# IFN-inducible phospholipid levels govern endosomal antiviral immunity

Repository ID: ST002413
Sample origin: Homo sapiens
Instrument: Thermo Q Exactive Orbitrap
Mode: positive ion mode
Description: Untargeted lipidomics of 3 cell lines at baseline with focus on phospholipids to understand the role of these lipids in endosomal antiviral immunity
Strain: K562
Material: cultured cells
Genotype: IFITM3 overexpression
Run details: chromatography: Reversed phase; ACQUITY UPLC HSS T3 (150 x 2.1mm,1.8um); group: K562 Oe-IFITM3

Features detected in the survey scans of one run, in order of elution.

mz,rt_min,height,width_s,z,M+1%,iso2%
155.1607,0.11,5.8e3,11,-,-,-
126.0914,0.12,6.2e3,10,-,-,-
181.0329,0.23,8.0e3,12,-,-,-
142.9914,0.34,5.8e3,41,-,-,-
126.0916,0.40,6.1e3,13,-,-,-
216.1792,0.44,6.0e3,39,-,-,-
132.1334,0.49,9.5e3,33,-,-,-
132.1342,0.55,6.7e3,7,-,-,-
155.1611,0.61,7.3e3,22,-,-,-
496.9007,0.66,6.8e3,26,-,-,-
220.0337,0.75,6.6e3,29,-,-,-
141.0912,0.78,5.9e3,5,-,-,-
598.0686,0.79,9.7e3,5,-,-,-
674.0735,0.80,3.4e4,6,1,33,54
691.0606,0.80,1.2e4,7,-,-,-
305.0981,0.80,1.1e4,7,-,-,-
327.0800,0.80,9.8e3,5,-,-,-
567.0628,0.80,9.3e3,4,-,-,-
757.0892,0.80,9.1e3,3,-,-,-
630.0714,0.83,6.7e4,5,1,22,-
584.0892,0.83,6.3e4,5,1,18,-
338.0654,0.83,4.5e4,5,-,-,-
652.0532,0.83,3.1e4,4,1,19,-
589.0448,0.83,2.4e4,4,-,-,-
625.1155,0.83,1.6e4,4,-,-,-
611.0271,0.83,1.4e4,4,-,-,-
362.0629,0.83,7.9e3,4,-,-,-
646.0369,0.83,7.6e3,4,-,-,-
360.0466,0.83,7.4e3,4,-,-,-
669.0785,0.83,7.6e4,8,1,25,46
340.0816,0.83,4.0e4,7,-,-,-
308.0914,0.83,2.2e4,9,-,-,-
164.9207,0.83,2.1e4,4,-,-,-
560.0798,0.83,1.2e4,4,-,-,-
657.1236,0.86,1.1e4,5,-,-,-
132.1333,0.86,8.7e3,14,-,-,-
332.5612,0.86,3.3e4,5,-,-,-
319.0720,0.86,1.9e4,4,-,-,-
426.9913,0.86,1.6e4,7,-,-,-
277.1031,0.86,1.0e4,5,-,-,-
216.0146,0.86,8.8e3,4,-,-,-
635.1412,0.88,6.2e4,7,-,-,-
484.1167,0.88,4.5e4,6,-,-,-
355.0679,0.88,4.2e4,5,-,-,-
448.0350,0.88,4.1e4,3,-,-,-
452.8437,0.88,3.7e4,5,-,-,-
422.0363,0.88,3.2e4,7,-,-,-
335.0732,0.88,2.9e4,4,-,-,-
344.0598,0.88,2.3e4,7,-,-,-
324.0589,0.88,1.8e4,5,-,-,-
706.0640,0.88,1.4e4,3,-,-,-
237.9548,0.89,1.1e5,5,-,-,-
346.0677,0.89,1.0e5,3,-,-,-
218.9840,0.89,1.0e5,5,-,-,-
236.9567,0.89,9.3e4,5,-,-,-
378.9402,0.89,9.1e4,4,-,-,-
322.0772,0.89,8.9e4,5,1,18,-
414.8839,0.89,8.5e4,5,-,-,-
238.0150,0.89,8.4e4,5,-,-,-
194.1175,0.89,8.1e4,8,-,-,-
427.0948,0.89,6.8e4,5,-,-,-
354.0958,0.89,6.5e4,5,-,-,-
335.9919,0.89,6.4e4,5,-,-,-
344.0792,0.89,5.9e4,5,-,-,-
332.8839,0.89,5.6e4,5,-,-,-
364.1163,0.89,5.3e4,5,-,-,-
448.8337,0.89,5.2e4,5,-,-,-
414.8630,0.89,4.8e4,5,-,-,-
358.8749,0.89,4.5e4,3,-,-,-
484.9758,0.89,4.4e4,4,-,-,-
528.8389,0.89,4.0e4,5,-,-,-
238.9522,0.89,3.8e4,7,-,-,-
146.9802,0.89,3.3e4,4,-,-,-
138.0549,0.89,3.0e4,5,-,-,-
342.0706,0.89,2.9e4,3,-,-,-
270.1548,0.89,2.8e4,4,-,-,-
177.9575,0.89,2.7e4,5,-,-,-
261.0367,0.89,2.5e4,5,-,-,-
236.9946,0.89,2.4e4,5,-,-,-
243.0262,0.89,2.4e4,4,-,-,-
366.1336,0.89,2.3e4,3,-,-,-
283.0187,0.89,2.1e4,4,-,-,-
272.0875,0.89,2.0e4,5,-,-,-
387.9567,0.89,2.0e4,3,-,-,-
322.0703,0.89,1.9e4,4,-,-,-
354.8660,0.89,1.8e4,3,-,-,-
406.0134,0.89,1.5e4,7,-,-,-
336.8938,0.91,9.9e4,5,-,-,-
209.1018,0.91,9.7e4,4,-,-,-
204.0866,0.91,8.1e4,9,-,-,-
275.9343,0.91,7.9e4,5,-,-,-
206.1023,0.91,7.9e4,4,-,-,-
391.8834,0.91,7.9e4,5,-,-,-
294.9047,0.91,7.6e4,5,-,-,-
402.2123,0.91,5.9e4,5,-,-,-
490.8913,0.91,5.5e4,4,-,-,-
605.8947,0.91,5.4e4,4,-,-,-
316.9614,0.91,5.2e4,5,-,-,-
256.0926,0.91,4.5e4,5,-,-,-
358.2058,0.91,4.0e4,4,-,-,-
307.1499,0.91,3.9e4,5,-,-,-
290.0974,0.91,3.8e4,4,-,-,-
376.9654,0.91,3.4e4,5,-,-,-
354.9613,0.91,3.4e4,5,-,-,-
414.8966,0.91,3.2e4,4,-,-,-
217.0412,0.91,2.8e4,4,-,-,-
314.1811,0.91,2.7e4,4,-,-,-
336.9286,0.91,2.7e4,4,-,-,-
322.9930,0.91,2.5e4,4,-,-,-
145.1335,0.91,2.0e4,5,-,-,-
256.9278,0.91,1.9e4,4,-,-,-
249.1080,0.91,1.9e4,3,-,-,-
154.1226,0.91,1.7e4,4,-,-,-
136.0617,0.92,8.6e4,5,-,-,-
293.9068,0.92,8.0e4,5,-,-,-
392.9421,0.92,6.8e4,5,-,-,-
507.9179,0.92,6.2e4,4,-,-,-
253.1279,0.92,5.0e4,4,-,-,-
449.8324,0.92,5.0e4,5,-,-,-
393.8781,0.92,3.8e4,4,-,-,-
176.0552,0.92,3.8e4,4,-,-,-
588.8677,0.92,3.7e4,4,-,-,-
172.0604,0.92,3.5e4,3,-,-,-
703.8715,0.92,2.9e4,4,-,-,-
226.1801,0.92,2.5e4,4,-,-,-
351.8545,0.92,2.4e4,3,-,-,-
166.0862,0.92,2.2e4,5,-,-,-
293.0972,0.92,2.1e4,4,-,-,-
289.9368,0.92,2.1e4,4,-,-,-
411.9124,0.92,2.1e4,4,-,-,-
310.1130,0.92,2.0e4,4,-,-,-
189.0868,0.94,9.6e4,4,-,-,-
311.9643,0.94,7.7e4,4,-,-,-
409.9410,0.94,7.0e4,4,-,-,-
131.1179,0.94,6.2e4,4,-,-,-
160.0450,0.94,4.1e4,4,-,-,-
295.9026,0.94,3.6e4,4,-,-,-
266.9667,0.94,3.4e4,4,-,-,-
279.0411,0.94,2.9e4,5,-,-,-
165.0757,0.94,2.6e4,3,-,-,-
242.1748,0.94,2.5e4,5,-,-,-
255.2066,0.94,2.4e4,5,-,-,-
210.1339,0.94,2.3e4,5,-,-,-
152.0705,0.94,2.2e4,4,-,-,-
350.8565,0.94,2.1e4,4,-,-,-
195.0875,0.94,1.8e4,5,-,-,-
278.9441,1.12,1.1e5,4,-,-,-
228.0371,1.12,7.6e4,3,-,-,-
232.9171,1.12,6.6e4,3,-,-,-
392.9891,1.12,6.3e4,2,-,-,-
329.0072,1.12,5.0e4,3,-,-,-
300.8630,1.14,1.1e5,5,-,-,-
404.8480,1.14,1.0e5,27,-,-,-
516.9871,1.14,1.0e5,4,-,-,-
346.9878,1.14,1.0e5,3,-,-,-
366.9956,1.14,9.4e4,4,-,-,-
390.9103,1.14,8.2e4,4,-,-,-
244.8966,1.14,7.8e4,5,-,-,-
166.9342,1.14,7.6e4,3,-,-,-
359.2405,1.14,7.5e4,7,-,-,-
300.9671,1.14,6.4e4,3,-,-,-
202.9435,1.14,6.3e4,3,-,-,-
280.9542,1.14,6.2e4,9,-,-,-
410.8557,1.14,5.6e4,5,-,-,-
308.9074,1.14,1.0e5,5,-,-,-
126.0892,1.14,6.2e4,11,-,-,-
222.0052,1.14,6.1e4,16,-,-,-
278.8811,1.14,4.5e4,44,-,-,-
472.9140,1.14,3.7e4,2,-,-,-
241.0362,1.14,3.6e4,13,-,-,-
181.1311,1.14,3.4e4,11,-,-,-
202.1804,1.16,8.8e4,5,-,-,-
239.1491,1.16,5.7e4,3,-,-,-
319.1369,1.16,3.5e4,3,-,-,-
225.1099,1.17,7.3e4,4,-,-,-
170.0944,1.17,5.0e4,4,-,-,-
150.1280,1.17,4.3e4,4,-,-,-
178.1228,1.17,3.7e4,325,-,-,-
287.1466,1.17,1.8e4,4,-,-,-
239.9780,1.17,1.3e4,13,-,-,-
168.1359,1.19,2.3e4,7,-,-,-
309.1322,1.19,2.1e4,4,-,-,-
289.1625,1.20,1.0e5,4,-,-,-
245.1862,1.20,8.2e4,5,-,-,-
144.1021,1.20,9.6e3,264,-,-,-
167.1069,1.20,9.5e3,32,-,-,-
272.1859,1.23,3.6e4,4,-,-,-
252.1573,1.23,1.8e4,4,-,-,-
212.1647,1.23,1.7e4,4,-,-,-
266.1520,1.23,1.9e4,6,-,-,-
245.1362,1.26,6.9e4,7,-,-,-
425.1363,1.26,1.6e4,6,-,-,-
223.1543,1.26,1.5e4,4,-,-,-
261.1102,1.26,1.5e4,6,-,-,-
366.8268,1.26,1.1e4,19,-,-,-
155.1606,1.26,8.1e3,4,-,-,-
468.8148,1.26,6.6e3,4,-,-,-
240.1807,1.26,5.3e4,4,-,-,-
347.2044,1.26,1.8e4,4,-,-,-
470.7942,1.26,1.4e4,15,-,-,-
374.8796,1.26,1.2e4,9,-,-,-
288.2536,1.26,1.2e4,4,-,-,-
302.8290,1.26,1.1e4,9,-,-,-
590.7522,1.26,9.0e3,11,-,-,-
262.8420,1.26,6.9e3,9,-,-,-
215.1256,1.29,6.3e4,5,-,-,-
139.0731,1.29,4.7e4,5,-,-,-
484.7892,1.29,1.6e4,16,-,-,-
259.1518,1.29,1.4e4,7,-,-,-
386.8115,1.29,1.4e4,13,-,-,-
303.1782,1.29,9.7e3,5,-,-,-
506.7711,1.29,9.5e3,15,-,-,-
169.0861,1.29,1.7e4,10,-,-,-
390.8532,1.29,9.7e3,15,-,-,-
284.8634,1.32,1.9e4,18,-,-,-
442.8050,1.32,1.5e4,16,-,-,-
350.8347,1.32,1.5e4,13,-,-,-
363.8718,1.32,9.0e3,22,-,-,-
368.8455,1.32,8.4e3,15,-,-,-
300.8374,1.32,6.7e3,15,-,-,-
286.8604,1.32,6.6e3,11,-,-,-
496.8179,1.32,6.2e3,9,-,-,-
234.9179,1.32,1.5e4,19,-,-,-
568.7712,1.32,1.2e4,11,-,-,-
412.8353,1.32,1.1e4,13,-,-,-
532.7946,1.32,1.1e4,11,-,-,-
464.7861,1.32,1.0e4,18,-,-,-
332.8689,1.32,1.0e4,13,-,-,-
666.7473,1.32,9.4e3,11,-,-,-
510.8127,1.32,8.9e3,14,-,-,-
282.8713,1.32,8.8e3,16,-,-,-
292.8762,1.32,8.6e3,20,-,-,-
434.8174,1.32,8.5e3,5,-,-,-
155.1601,1.32,7.8e3,26,-,-,-
478.7810,1.32,7.1e3,8,-,-,-
314.2693,1.32,6.0e3,22,-,-,-
266.8972,1.35,2.6e4,15,-,-,-
358.8218,1.35,1.3e4,22,-,-,-
344.8275,1.35,1.2e4,17,-,-,-
341.8902,1.35,7.8e3,84,-,-,-
428.0371,1.35,7.1e3,41,-,-,-
241.1797,1.35,6.0e3,19,-,-,-
585.3748,1.35,6.0e4,4,1,34,-
198.1855,1.35,5.3e4,5,-,-,-
180.1748,1.35,5.0e4,2,-,-,-
138.0915,1.35,4.0e4,13,-,-,-
524.8080,1.35,3.5e4,20,-,-,-
282.1469,1.35,3.2e4,2,-,-,-
420.8228,1.35,2.4e4,22,-,-,-
242.8787,1.35,2.1e4,20,-,-,-
211.0968,1.35,2.0e4,4,-,-,-
286.2379,1.35,1.8e4,15,-,-,-
441.3326,1.35,1.7e4,4,-,-,-
644.7661,1.35,1.5e4,18,-,-,-
165.0912,1.35,1.3e4,5,-,-,-
163.1483,1.35,1.3e4,4,-,-,-
380.8038,1.35,1.1e4,22,-,-,-
274.9104,1.35,9.6e3,15,-,-,-
171.1018,1.35,9.0e3,68,-,-,-
153.0912,1.35,8.0e3,188,-,-,-
764.7239,1.35,6.9e3,11,-,-,-
500.7634,1.35,6.7e3,8,-,-,-
332.8947,1.35,6.7e3,11,-,-,-
758.7155,1.35,6.6e3,17,-,-,-
241.0258,1.35,6.4e3,7,-,-,-
652.7528,1.35,6.3e3,10,-,-,-
302.2440,1.38,3.9e4,4,-,-,-
622.7844,1.38,2.1e4,28,-,-,-
546.7897,1.38,1.9e4,19,-,-,-
462.8070,1.38,1.6e4,20,-,-,-
211.1329,1.38,1.5e4,9,-,-,-
540.7810,1.38,1.2e4,21,-,-,-
582.7658,1.38,6.7e3,13,-,-,-
619.4134,1.38,6.6e3,7,-,-,-
132.1343,1.38,6.2e3,7,-,-,-
193.1226,1.38,5.9e3,46,-,-,-
518.8000,1.38,1.7e4,20,-,-,-
209.1274,1.38,1.5e4,4,-,-,-
201.1387,1.38,7.3e3,5,-,-,-
188.1283,1.38,6.5e3,8,-,-,-
488.8303,1.38,6.2e3,9,-,-,-
164.1435,1.38,6.2e3,4,-,-,-
213.1851,1.41,5.9e3,9,-,-,-
575.3880,1.41,9.1e3,5,-,-,-
185.1177,1.41,9.0e3,18,-,-,-
168.9462,1.41,7.2e3,14,-,-,-
414.8140,1.41,5.8e3,7,-,-,-
273.1674,1.44,5.3e4,5,-,-,-
600.8031,1.44,1.5e4,29,-,-,-
251.1858,1.44,1.3e4,4,-,-,-
616.7721,1.44,7.8e3,42,-,-,-
255.1592,1.45,5.2e4,5,-,-,-
398.8409,1.45,4.1e4,31,-,-,-
272.1858,1.45,2.5e4,5,-,-,-
195.1382,1.45,1.3e4,11,-,-,-
163.1231,1.45,1.1e4,18,-,-,-
660.7384,1.45,7.1e3,17,-,-,-
362.8743,1.45,6.3e3,9,-,-,-
502.8256,1.47,4.7e4,27,-,-,-
194.1178,1.47,3.6e4,329,-,-,-
369.8668,1.47,8.8e3,44,-,-,-
742.7423,1.47,8.5e3,27,-,-,-
648.4343,1.47,7.5e3,4,-,-,-
313.2738,1.47,6.0e3,7,-,-,-
480.8447,1.48,1.2e4,29,-,-,-
372.3196,1.48,6.3e3,24,-,-,-
213.1467,1.50,1.8e4,4,-,-,-
141.0913,1.50,1.2e4,31,-,-,-
604.4083,1.50,9.1e3,4,-,-,-
280.9089,1.50,7.1e3,144,-,-,-
638.7581,1.51,1.4e4,20,-,-,-
150.0915,1.51,8.4e3,7,-,-,-
127.1268,1.51,8.2e3,15,-,-,-
181.1225,1.51,8.0e3,225,-,-,-
417.8016,1.51,7.4e3,60,-,-,-
626.4225,1.51,6.9e3,4,-,-,-
208.1335,1.51,6.3e3,37,-,-,-
401.8277,1.51,6.2e3,7,-,-,-
378.8481,1.53,7.9e3,25,-,-,-
260.8705,1.53,7.9e3,35,-,-,-
379.8458,1.54,9.3e3,68,-,-,-
560.3818,1.54,8.6e3,5,-,-,-
421.3357,1.54,7.9e3,142,-,-,-
439.7838,1.54,6.2e3,33,-,-,-
127.0870,1.56,8.4e3,286,-,-,-
295.2271,1.56,6.4e3,7,-,-,-
360.8845,1.57,1.4e4,44,-,-,-
282.1703,1.57,1.3e4,4,-,-,-
382.8556,1.57,8.7e3,41,-,-,-
331.2094,1.59,1.9e4,5,-,-,-
309.2272,1.59,1.3e4,4,-,-,-
233.0788,1.60,1.9e4,4,-,-,-
132.1332,1.60,1.0e4,27,-,-,-
151.1120,1.60,7.8e3,12,-,-,-
177.9578,1.60,6.6e3,53,-,-,-
155.1476,1.62,9.1e3,33,-,-,-
240.9163,1.62,9.1e3,152,-,-,-
152.1436,1.62,5.8e3,29,-,-,-
794.5252,1.63,7.7e3,5,-,-,-
655.4417,1.63,7.5e3,4,-,-,-
537.7605,1.63,5.9e3,11,-,-,-
338.9035,1.65,8.7e3,73,-,-,-
140.0109,1.66,2.5e4,4,-,-,-
347.8849,1.66,9.5e3,22,-,-,-
643.4320,1.66,6.1e3,4,-,-,-
132.1333,1.68,1.1e4,22,-,-,-
360.8747,1.68,1.0e4,86,-,-,-
338.8930,1.68,7.8e3,46,-,-,-
338.9296,1.68,6.1e3,60,-,-,-
253.1802,1.68,5.9e3,33,-,-,-
281.9429,1.69,1.3e4,151,-,-,-
750.4992,1.69,1.1e4,7,-,-,-
155.1610,1.69,9.4e3,25,-,-,-
166.1229,1.69,7.9e3,247,-,-,-
177.1389,1.69,7.1e3,149,-,-,-
400.3507,1.69,6.8e3,35,-,-,-
241.1797,1.69,6.3e3,14,-,-,-
227.1643,1.69,5.9e3,30,-,-,-
164.9209,1.69,5.8e3,18,-,-,-
163.1332,1.71,2.4e4,8,-,-,-
154.0976,1.71,6.9e3,148,-,-,-
319.8988,1.72,1.1e4,95,-,-,-
706.4719,1.72,9.9e3,7,-,-,-
515.7794,1.72,9.8e3,51,-,-,-
514.7811,1.72,8.3e3,44,-,-,-
357.8639,1.72,5.9e3,10,-,-,-
209.1175,1.74,2.0e4,4,-,-,-
213.1488,1.74,8.5e3,184,-,-,-
322.8740,1.74,5.8e3,18,-,-,-
155.1490,1.75,9.0e3,7,-,-,-
230.1754,1.75,7.9e3,21,-,-,-
132.1345,1.75,7.4e3,13,-,-,-
198.1605,1.75,6.0e3,11,-,-,-
493.7971,1.75,5.9e3,26,-,-,-
256.8901,1.75,5.9e3,55,-,-,-
316.9477,1.78,1.4e4,99,-,-,-
677.4542,1.78,1.4e4,9,-,-,-
799.5304,1.78,7.2e3,5,-,-,-
452.8441,1.78,7.2e3,46,-,-,-
438.7855,1.78,6.0e3,19,-,-,-
562.9300,1.78,6.0e3,15,-,-,-
413.8664,1.78,5.9e3,13,-,-,-
216.0911,1.78,5.8e3,5,-,-,-
398.8295,1.80,1.3e4,64,-,-,-
244.0963,1.80,1.2e4,4,-,-,-
384.2959,1.80,1.2e4,7,-,-,-
662.4456,1.80,1.2e4,8,-,-,-
155.1599,1.80,8.1e3,49,-,-,-
367.2693,1.80,7.4e3,4,-,-,-
166.0866,1.80,6.1e3,33,-,-,-
237.9550,1.81,3.6e4,144,-,-,-
436.8468,1.81,9.2e3,48,-,-,-
740.8277,1.81,7.2e3,8,-,-,-
355.8014,1.81,7.0e3,67,-,-,-
164.1436,1.81,6.3e3,16,-,-,-
169.0974,1.81,6.0e3,9,-,-,-
218.9845,1.83,2.8e4,116,-,-,-
496.8074,1.83,1.5e4,47,-,-,-
214.1803,1.83,1.4e4,7,-,-,-
222.1493,1.83,6.3e3,11,-,-,-
